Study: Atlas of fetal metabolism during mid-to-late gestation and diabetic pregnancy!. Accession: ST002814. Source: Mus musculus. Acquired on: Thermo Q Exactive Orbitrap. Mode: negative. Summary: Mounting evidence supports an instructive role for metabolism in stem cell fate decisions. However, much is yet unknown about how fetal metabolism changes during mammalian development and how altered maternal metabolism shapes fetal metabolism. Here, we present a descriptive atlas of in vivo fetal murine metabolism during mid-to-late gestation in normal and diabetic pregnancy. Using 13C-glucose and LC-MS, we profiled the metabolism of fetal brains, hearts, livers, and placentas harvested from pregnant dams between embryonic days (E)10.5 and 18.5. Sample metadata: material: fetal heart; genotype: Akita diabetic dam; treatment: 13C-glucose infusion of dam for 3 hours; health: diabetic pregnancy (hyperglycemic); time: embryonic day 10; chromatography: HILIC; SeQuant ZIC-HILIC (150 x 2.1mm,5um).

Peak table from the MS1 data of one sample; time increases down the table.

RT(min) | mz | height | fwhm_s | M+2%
12.07 | 138.9090 | 1.7e4 | 48 | -
12.07 | 266.9317 | 1.6e4 | 21 | -
12.07 | 152.0088 | 1.6e4 | 18 | -
12.07 | 220.9418 | 1.5e4 | 54 | -
12.07 | 251.0189 | 1.3e4 | 57 | -
12.13 | 241.0093 | 1.1e5 | 38 | -
12.13 | 233.9816 | 3.0e4 | 21 | -
12.13 | 87.0073 | 2.7e4 | 344 | -
12.13 | 208.9750 | 2.6e4 | 17 | -
12.13 | 206.0309 | 2.2e4 | 17 | -
12.13 | 228.0139 | 1.9e4 | 31 | -
12.13 | 260.9095 | 1.6e4 | 159 | -
12.13 | 191.0335 | 1.5e4 | 21 | -
12.13 | 274.0098 | 1.4e4 | 185 | -
12.19 | 131.9924 | 1.3e5 | 17 | -
12.19 | 176.0090 | 5.9e4 | 24 | -
12.19 | 174.9872 | 4.0e4 | 17 | -
12.19 | 174.9362 | 2.3e4 | 21 | -
12.19 | 276.0143 | 1.6e4 | 102 | -
12.19 | 203.0552 | 1.6e4 | 21 | -
12.19 | 197.0189 | 1.5e4 | 64 | -
12.19 | 261.0608 | 1.3e4 | 17 | -
12.19 | 321.0136 | 1.3e4 | 34 | -
12.24 | 171.0035 | 3.0e4 | 21 | -
12.24 | 281.0212 | 2.6e4 | 40 | -
12.24 | 111.9896 | 2.1e4 | 13 | -
12.24 | 253.0345 | 1.6e4 | 71 | -
12.24 | 193.0128 | 1.5e4 | 17 | -
12.24 | 363.0207 | 1.3e4 | 27 | -
12.30 | 122.0232 | 6.1e4 | 27 | -
12.30 | 287.0383 | 5.5e4 | 37 | -
12.30 | 160.9340 | 5.0e4 | 34 | -
12.30 | 250.9936 | 3.4e4 | 23 | -
12.30 | 225.0068 | 3.3e4 | 27 | -
12.30 | 237.0030 | 2.6e4 | 20 | -
12.30 | 476.1436 | 2.3e4 | 27 | -
12.30 | 184.9511 | 2.0e4 | 96 | -
12.30 | 145.0906 | 1.9e4 | 20 | -
12.30 | 205.9694 | 1.7e4 | 17 | -
12.30 | 265.0093 | 1.6e4 | 30 | -
12.30 | 241.0851 | 1.5e4 | 17 | -
12.30 | 378.9973 | 1.4e4 | 23 | -
12.30 | 455.1249 | 1.2e4 | 20 | -
12.36 | 265.0564 | 3.1e5 | 30 | -
12.36 | 313.1848 | 1.7e5 | 27 | -
12.36 | 185.0894 | 1.7e5 | 27 | -
12.36 | 210.9906 | 1.0e5 | 23 | -
12.36 | 182.9338 | 7.3e4 | 44 | -
12.36 | 229.0795 | 7.2e4 | 27 | -
12.36 | 243.0743 | 7.2e4 | 23 | -
12.36 | 115.9192 | 6.3e4 | 20 | -
12.36 | 385.0147 | 4.7e4 | 27 | -
12.36 | 245.0226 | 4.2e4 | 17 | -
12.36 | 238.1268 | 4.0e4 | 503 | -
12.36 | 291.2030 | 4.0e4 | 20 | -
12.36 | 173.0077 | 4.0e4 | 17 | -
12.36 | 225.0028 | 3.9e4 | 20 | -
12.36 | 433.1431 | 3.9e4 | 20 | -
12.36 | 251.0616 | 3.6e4 | 27 | -
12.36 | 204.9412 | 3.4e4 | 20 | -
12.36 | 281.0299 | 3.1e4 | 30 | -
12.36 | 204.9976 | 2.8e4 | 31 | -
12.36 | 223.9939 | 2.8e4 | 20 | -
12.36 | 356.1852 | 2.7e4 | 23 | -
12.36 | 331.1828 | 2.5e4 | 23 | -
12.36 | 347.1601 | 2.4e4 | 17 | -
12.36 | 351.1819 | 2.4e4 | 20 | -
12.36 | 293.0785 | 2.2e4 | 27 | -
12.36 | 427.1262 | 2.2e4 | 20 | -
12.36 | 269.0724 | 2.2e4 | 23 | -
12.36 | 411.1489 | 2.1e4 | 17 | -
12.36 | 146.0939 | 2.1e4 | 20 | -
12.36 | 291.0545 | 1.8e4 | 27 | -
12.36 | 353.1773 | 1.8e4 | 14 | -
12.36 | 233.1111 | 1.7e4 | 27 | -
12.36 | 203.9453 | 1.4e4 | 17 | -
12.36 | 209.0179 | 1.3e4 | 17 | -
12.36 | 159.9376 | 1.2e4 | 60 | -
12.36 | 226.1075 | 1.2e4 | 396 | -
12.36 | 188.0917 | 1.2e4 | 232 | -
12.41 | 165.0180 | 4.1e5 | 24 | -
12.41 | 175.0235 | 1.7e5 | 20 | -
12.41 | 219.0652 | 6.6e4 | 34 | -
12.41 | 138.9861 | 5.9e4 | 138 | -
12.41 | 185.0078 | 5.5e4 | 20 | -
12.41 | 219.0136 | 4.9e4 | 20 | -
12.41 | 203.0875 | 4.7e4 | 34 | -
12.41 | 223.0869 | 3.7e4 | 34 | -
12.41 | 213.0030 | 2.6e4 | 20 | -
12.41 | 238.1076 | 2.6e4 | 436 | -
12.41 | 295.0669 | 2.4e4 | 27 | -
12.41 | 317.0488 | 2.3e4 | 30 | -
12.41 | 334.1409 | 2.2e4 | 34 | -
12.41 | 157.0129 | 2.0e4 | 20 | -
12.41 | 171.0762 | 2.0e4 | 399 | -
12.41 | 345.0585 | 1.8e4 | 27 | -
12.41 | 315.0598 | 1.8e4 | 30 | -
12.41 | 293.1751 | 1.7e4 | 470 | -
12.41 | 195.9990 | 1.7e4 | 17 | -
12.41 | 139.0056 | 1.6e4 | 50 | -
12.41 | 184.0600 | 1.6e4 | 181 | -
12.41 | 447.0068 | 1.5e4 | 23 | -
12.41 | 413.1340 | 1.4e4 | 17 | -
12.41 | 215.1005 | 1.3e4 | 24 | -
12.41 | 249.0032 | 1.3e4 | 17 | -
12.47 | 200.9422 | 6.4e4 | 141 | -
12.47 | 247.0451 | 3.6e4 | 34 | -
12.47 | 227.0185 | 2.5e4 | 13 | -
12.47 | 285.0368 | 2.4e4 | 40 | -
12.47 | 265.0443 | 2.2e4 | 37 | -
12.47 | 277.0095 | 2.0e4 | 54 | -
12.47 | 140.0702 | 1.8e4 | 414 | -
12.47 | 214.9643 | 1.8e4 | 17 | -
12.47 | 171.0933 | 1.8e4 | 24 | -
12.47 | 205.0245 | 1.4e4 | 20 | -
12.52 | 198.9873 | 4.0e5 | 20 | -
12.52 | 225.9983 | 3.4e5 | 20 | -
12.52 | 234.0035 | 2.4e5 | 20 | -
12.52 | 188.9929 | 1.8e5 | 27 | 10
12.52 | 182.0083 | 1.1e5 | 20 | -
12.52 | 179.0087 | 4.2e4 | 23 | -
12.52 | 154.9971 | 3.9e4 | 17 | -
12.52 | 278.9197 | 2.8e4 | 166 | -
12.52 | 161.9820 | 2.8e4 | 23 | -
12.52 | 138.0294 | 2.3e4 | 23 | -
12.52 | 95.9746 | 2.2e4 | 20 | -
12.52 | 261.0032 | 2.0e4 | 23 | -
12.52 | 250.0215 | 1.5e4 | 13 | -
12.52 | 167.9592 | 1.4e4 | 17 | -
12.52 | 216.9988 | 1.3e4 | 37 | -
12.58 | 252.0142 | 2.6e5 | 16 | -
12.58 | 233.0294 | 1.1e5 | 23 | -
12.58 | 302.0509 | 6.7e4 | 20 | -
12.58 | 190.0132 | 6.0e4 | 20 | -
12.58 | 182.0196 | 5.2e4 | 33 | -
12.58 | 206.0084 | 5.0e4 | 17 | -
12.58 | 166.9717 | 4.6e4 | 96 | -
12.58 | 226.0095 | 4.1e4 | 20 | -
12.58 | 208.0238 | 2.9e4 | 16 | -
12.58 | 165.9754 | 2.6e4 | 99 | -
12.58 | 182.9968 | 2.5e4 | 99 | -
12.58 | 184.9519 | 1.8e4 | 47 | -
12.58 | 296.9696 | 1.7e4 | 57 | -
12.58 | 164.0338 | 1.6e4 | 26 | -
12.58 | 159.5261 | 1.6e4 | 13 | -
12.58 | 286.9675 | 1.5e4 | 92 | -
12.58 | 246.9384 | 1.3e4 | 85 | -
12.63 | 320.0613 | 3.1e5 | 20 | 6
12.63 | 164.9826 | 1.3e5 | 117 | -
12.63 | 218.9921 | 5.3e4 | 47 | -
12.63 | 189.0393 | 4.7e4 | 23 | -
12.63 | 217.9959 | 3.9e4 | 47 | -
12.63 | 244.9495 | 3.2e4 | 109 | -
12.63 | 207.9934 | 2.1e4 | 64 | -
12.63 | 342.0432 | 2.1e4 | 13 | -
12.63 | 182.9451 | 2.1e4 | 37 | -
12.63 | 129.9988 | 2.0e4 | 117 | -
12.63 | 126.9977 | 1.8e4 | 103 | -
12.63 | 252.0009 | 1.5e4 | 44 | -
12.63 | 243.9531 | 1.5e4 | 106 | -
12.69 | 253.0093 | 6.2e4 | 34 | -
12.69 | 105.0157 | 3.0e4 | 71 | -
12.69 | 130.9950 | 2.7e4 | 64 | -
12.69 | 208.9897 | 2.5e4 | 78 | -
12.69 | 155.0083 | 2.3e4 | 20 | -
12.69 | 252.9971 | 2.3e4 | 27 | -
12.69 | 131.0122 | 2.2e4 | 50 | -
12.69 | 191.0085 | 2.2e4 | 13 | -
12.69 | 182.9785 | 1.8e4 | 30 | -
12.69 | 199.9458 | 1.4e4 | 148 | -
12.69 | 234.9873 | 1.4e4 | 16 | -
12.69 | 104.0193 | 1.2e4 | 65 | -
12.74 | 241.9934 | 5.0e4 | 20 | -
12.74 | 239.0188 | 4.2e4 | 40 | -
12.74 | 182.9389 | 3.7e4 | 20 | -
12.74 | 130.0158 | 1.9e4 | 47 | -
12.74 | 216.8527 | 1.3e4 | 20 | -
12.80 | 182.9597 | 1.7e5 | 44 | -
12.80 | 167.0086 | 4.2e4 | 23 | -
12.80 | 341.1906 | 3.1e4 | 20 | -
12.80 | 210.9981 | 2.8e4 | 20 | -
12.85 | 182.9545 | 6.1e4 | 74 | -
12.85 | 384.1911 | 5.8e4 | 34 | -
12.85 | 225.0141 | 4.3e4 | 20 | -
12.85 | 104.9986 | 3.6e4 | 131 | -
12.85 | 269.0044 | 3.2e4 | 20 | -
12.85 | 173.1272 | 2.6e4 | 31 | -
12.85 | 267.0137 | 1.8e4 | 17 | -
12.85 | 247.0090 | 1.7e4 | 20 | -
12.85 | 323.0726 | 1.5e4 | 34 | -
12.85 | 243.1069 | 1.2e4 | 24 | -
12.85 | 123.0185 | 1.2e4 | 27 | -
12.91 | 195.0851 | 3.4e5 | 30 | -
12.91 | 131.0811 | 2.6e5 | 24 | -
12.91 | 271.0806 | 1.5e5 | 30 | -
12.91 | 293.0625 | 1.2e5 | 34 | -
12.91 | 369.1967 | 1.2e5 | 24 | -
12.91 | 347.2149 | 9.4e4 | 20 | -
12.91 | 229.0609 | 4.2e4 | 31 | -
12.91 | 445.1917 | 3.9e4 | 24 | -
12.91 | 178.0585 | 3.7e4 | 30 | -
12.91 | 279.0678 | 3.5e4 | 34 | -
12.91 | 257.0859 | 3.3e4 | 31 | -
12.91 | 156.0765 | 2.6e4 | 24 | -
12.91 | 467.1736 | 2.3e4 | 20 | -
12.91 | 362.1467 | 2.3e4 | 31 | -
12.91 | 391.0391 | 2.2e4 | 37 | -
12.91 | 251.0934 | 2.1e4 | 27 | -
12.91 | 521.3256 | 2.1e4 | 14 | -
12.91 | 321.0842 | 1.9e4 | 27 | -
12.91 | 391.1787 | 1.9e4 | 20 | -
12.91 | 369.0569 | 1.8e4 | 30 | -
12.91 | 199.1001 | 1.3e4 | 17 | -
12.91 | 137.9897 | 1.3e4 | 141 | -
12.91 | 285.9711 | 1.2e4 | 92 | -
12.96 | 174.1006 | 4.9e4 | 27 | -
12.96 | 235.0779 | 4.9e4 | 37 | -
12.96 | 315.0441 | 3.8e4 | 34 | -
12.96 | 140.0085 | 3.3e4 | 17 | -
12.96 | 173.0775 | 3.2e4 | 24 | -
12.96 | 213.0832 | 2.5e4 | 31 | -
12.96 | 173.1301 | 1.9e4 | 24 | -
12.96 | 301.0497 | 1.8e4 | 38 | -
12.96 | 295.0328 | 1.7e4 | 31 | -
12.96 | 211.0591 | 1.6e4 | 34 | -
12.96 | 373.0650 | 1.5e4 | 27 | -
12.96 | 413.0209 | 1.4e4 | 27 | -
12.96 | 253.0757 | 1.4e4 | 27 | -
12.96 | 165.0290 | 1.2e4 | 37 | -
13.03 | 112.9358 | 1.4e5 | 21 | -
13.03 | 182.0083 | 1.1e5 | 21 | -
13.03 | 249.9985 | 2.9e4 | 21 | -
13.03 | 209.0190 | 2.5e4 | 47 | -
13.03 | 171.9989 | 2.2e4 | 17 | -
13.03 | 237.0032 | 1.9e4 | 17 | -
13.03 | 207.0033 | 1.2e4 | 17 | -
13.08 | 225.0030 | 1.2e5 | 21 | -
13.08 | 182.9547 | 6.7e4 | 146 | -
13.08 | 191.9595 | 4.5e4 | 17 | -
13.08 | 222.9986 | 4.2e4 | 24 | -
13.08 | 224.0191 | 2.5e4 | 24 | -
13.08 | 173.0808 | 2.1e4 | 30 | -
13.08 | 161.0076 | 1.3e4 | 14 | -
13.14 | 152.9849 | 2.7e4 | 24 | -
13.14 | 204.9977 | 2.4e4 | 21 | -
13.14 | 154.0131 | 1.4e4 | 31 | -
13.14 | 241.9641 | 1.4e4 | 127 | -
13.14 | 184.9686 | 1.3e4 | 42 | -
13.19 | 209.0081 | 6.2e4 | 21 | -
13.19 | 160.9978 | 3.6e4 | 28 | -
13.19 | 242.9605 | 2.3e4 | 134 | -
13.19 | 204.0039 | 1.7e4 | 17 | -
13.25 | 171.9696 | 8.9e4 | 21 | -
13.25 | 163.9862 | 6.1e4 | 106 | -
13.25 | 208.9749 | 4.8e4 | 21 | -
13.25 | 183.0030 | 2.9e4 | 24 | -
13.25 | 127.9797 | 2.9e4 | 18 | -
13.25 | 317.8730 | 2.8e4 | 21 | -
13.25 | 195.9990 | 2.0e4 | 18 | -
13.25 | 188.9537 | 1.5e4 | 134 | -
13.25 | 139.0134 | 1.4e4 | 28 | -
13.25 | 293.0045 | 1.3e4 | 38 | -
13.31 | 206.0084 | 2.5e4 | 25 | -
13.31 | 197.9566 | 2.2e4 | 173 | -
13.37 | 162.0182 | 1.3e4 | 18 | -
13.43 | 182.9302 | 2.7e4 | 56 | -
13.49 | 187.1188 | 1.1e5 | 28 | -
13.49 | 198.9531 | 8.1e4 | 179 | -
13.49 | 114.9326 | 2.0e4 | 81 | -
13.55 | 261.0034 | 3.2e4 | 21 | -
13.55 | 160.9682 | 3.1e4 | 155 | -
13.55 | 289.0196 | 1.6e4 | 21 | -
13.55 | 238.9860 | 1.5e4 | 21 | -
13.55 | 219.9389 | 1.4e4 | 149 | -
13.55 | 209.1007 | 1.3e4 | 28 | -
13.61 | 261.9985 | 2.2e4 | 46 | -
13.61 | 258.9201 | 1.5e4 | 193 | -
13.66 | 225.0030 | 3.6e5 | 25 | -
13.66 | 220.9352 | 4.7e4 | 186 | -
13.66 | 185.0270 | 1.5e4 | 66 | -
13.66 | 260.9282 | 1.3e4 | 136 | -
13.72 | 167.0086 | 2.7e4 | 21 | -
13.72 | 234.9987 | 1.5e4 | 35 | -
13.72 | 210.9983 | 1.4e4 | 21 | -
13.72 | 181.0132 | 1.4e4 | 25 | -
13.78 | 241.9933 | 1.3e5 | 18 | -
13.78 | 180.9879 | 9.0e4 | 28 | -
13.78 | 300.9017 | 2.2e4 | 147 | -
13.78 | 253.9935 | 1.7e4 | 39 | -
13.78 | 298.9123 | 1.6e4 | 133 | -
13.78 | 276.9311 | 1.4e4 | 197 | -
13.78 | 123.9006 | 1.3e4 | 279 | -
13.84 | 96.9586 | 4.1e4 | 32 | -
13.90 | 143.9141 | 7.1e4 | 49 | -
13.90 | 268.0092 | 4.0e4 | 25 | -
13.90 | 258.0036 | 2.8e4 | 25 | -
13.90 | 120.0188 | 2.1e4 | 21 | -
13.90 | 174.9805 | 1.5e4 | 14 | -
13.96 | 260.8729 | 1.8e5 | 28 | -
13.96 | 118.9408 | 9.9e4 | 28 | -
13.96 | 218.9706 | 9.5e4 | 17 | -
13.96 | 182.9903 | 7.1e4 | 53 | -
13.96 | 282.8548 | 6.3e4 | 28 | -
13.96 | 358.8494 | 6.0e4 | 24 | -
13.96 | 267.0139 | 3.1e4 | 17 | -
13.96 | 380.8313 | 2.6e4 | 31 | -
13.96 | 280.8596 | 2.3e4 | 25 | -
13.96 | 182.8959 | 2.2e4 | 35 | -
13.96 | 184.9512 | 2.1e4 | 97 | -
13.96 | 300.8527 | 1.9e4 | 25 | -
13.96 | 322.8471 | 1.8e4 | 28 | -
13.96 | 402.8129 | 1.8e4 | 28 | -
13.96 | 121.0426 | 1.5e4 | 242 | -
13.96 | 106.9422 | 1.3e4 | 66 | -
13.96 | 320.8519 | 1.2e4 | 21 | -
13.96 | 198.9657 | 1.2e4 | 136 | -
14.01 | 252.9982 | 1.4e5 | 31 | -
14.01 | 184.9867 | 2.6e4 | 84 | -
14.01 | 238.8959 | 2.1e4 | 31 | -
14.01 | 240.8950 | 2.0e4 | 35 | -
14.01 | 471.9603 | 2.0e4 | 24 | -
14.01 | 162.0295 | 1.7e4 | 21 | -
14.01 | 209.0081 | 1.7e4 | 18 | -
14.01 | 342.8642 | 1.4e4 | 21 | -
14.01 | 264.8875 | 1.2e4 | 17 | -
14.07 | 186.9871 | 6.2e4 | 21 | -
14.07 | 206.0197 | 1.7e4 | 25 | -
14.13 | 256.9931 | 1.5e4 | 14 | -
14.19 | 244.9752 | 1.9e4 | 24 | -
14.25 | 96.9585 | 3.0e4 | 63 | -
14.31 | 183.0032 | 1.2e5 | 17 | -
14.31 | 226.9936 | 1.2e5 | 17 | -
14.31 | 182.9377 | 6.5e4 | 49 | -
14.31 | 178.9140 | 2.7e4 | 32 | -
14.31 | 358.8370 | 2.0e4 | 49 | -
14.31 | 360.8256 | 1.4e4 | 42 | -
14.31 | 249.0144 | 1.2e4 | 45 | -
14.37 | 158.9240 | 1.8e5 | 28 | -
14.37 | 340.8388 | 1.5e5 | 25 | -
14.37 | 438.8157 | 4.3e4 | 25 | -
14.37 | 362.8209 | 4.1e4 | 28 | -
14.37 | 460.7980 | 2.2e4 | 28 | -
14.37 | 320.8611 | 2.0e4 | 25 | -
14.37 | 551.9267 | 1.8e4 | 28 | -
14.37 | 186.9031 | 1.5e4 | 28 | -
14.37 | 380.8188 | 1.5e4 | 49 | -
14.37 | 416.8335 | 1.4e4 | 35 | -
14.37 | 224.9702 | 1.3e4 | 14 | -
14.37 | 529.9441 | 1.2e4 | 28 | -
14.43 | 237.0906 | 2.0e4 | 476 | -
14.43 | 384.8028 | 1.8e4 | 24 | -
14.43 | 356.8034 | 1.2e4 | 24 | -
14.60 | 94.9916 | 2.1e5 | 98 | -
14.60 | 242.9774 | 1.6e5 | 18 | -
14.60 | 120.0188 | 2.3e4 | 18 | -
14.60 | 167.9429 | 1.7e4 | 249 | -
14.60 | 182.9987 | 1.5e4 | 17 | -
14.60 | 297.1521 | 1.3e4 | 413 | -
14.66 | 152.9256 | 4.8e4 | 263 | -
14.66 | 182.9468 | 2.0e4 | 45 | -
14.72 | 231.9990 | 2.6e4 | 21 | -
14.72 | 184.9513 | 2.0e4 | 114 | -
14.72 | 264.9983 | 1.3e4 | 14 | -
14.77 | 249.9986 | 3.1e4 | 28 | -
14.77 | 198.9077 | 1.8e4 | 21 | -
14.77 | 216.9144 | 1.3e4 | 259 | -
14.84 | 182.9597 | 1.6e5 | 31 | -
14.84 | 398.8231 | 1.1e5 | 24 | -
14.84 | 105.9344 | 2.5e4 | 276 | -
14.84 | 420.8052 | 2.3e4 | 28 | -
14.84 | 258.9546 | 2.0e4 | 17 | -
14.84 | 209.8920 | 1.9e4 | 28 | -
14.84 | 174.9166 | 1.8e4 | 252 | -
14.84 | 200.9779 | 1.5e4 | 17 | -
14.84 | 123.9450 | 1.4e4 | 77 | -
14.95 | 307.9944 | 2.9e4 | 245 | -
14.95 | 260.8915 | 2.7e4 | 252 | -
14.95 | 220.8986 | 2.0e4 | 246 | -
15.01 | 210.9871 | 2.6e4 | 21 | -
15.01 | 195.9047 | 1.4e4 | 204 | -
15.06 | 194.9047 | 1.0e5 | 187 | -
15.06 | 183.0292 | 4.8e4 | 28 | -
15.06 | 185.0267 | 1.6e4 | 100 | -
15.12 | 286.0124 | 5.3e4 | 252 | -
15.12 | 183.0273 | 2.9e4 | 24 | -
15.12 | 140.9599 | 2.0e4 | 24 | -
15.12 | 242.9130 | 1.4e4 | 207 | -
15.12 | 182.9264 | 1.3e4 | 28 | -
15.18 | 258.0037 | 3.6e4 | 24 | -
15.18 | 254.8747 | 1.5e4 | 215 | -
15.24 | 182.9959 | 2.2e4 | 55 | -
15.24 | 258.9989 | 2.1e4 | 28 | -
15.24 | 196.9277 | 1.8e4 | 224 | -
15.24 | 266.0374 | 1.3e4 | 210 | -
15.29 | 160.9479 | 1.4e4 | 403 | -
15.29 | 182.9816 | 1.4e4 | 165 | -
15.35 | 176.9408 | 5.3e4 | 245 | -
15.35 | 197.9136 | 2.7e4 | 21 | -
15.35 | 330.0383 | 1.6e4 | 252 | -
15.41 | 175.9316 | 9.7e4 | 21 | -
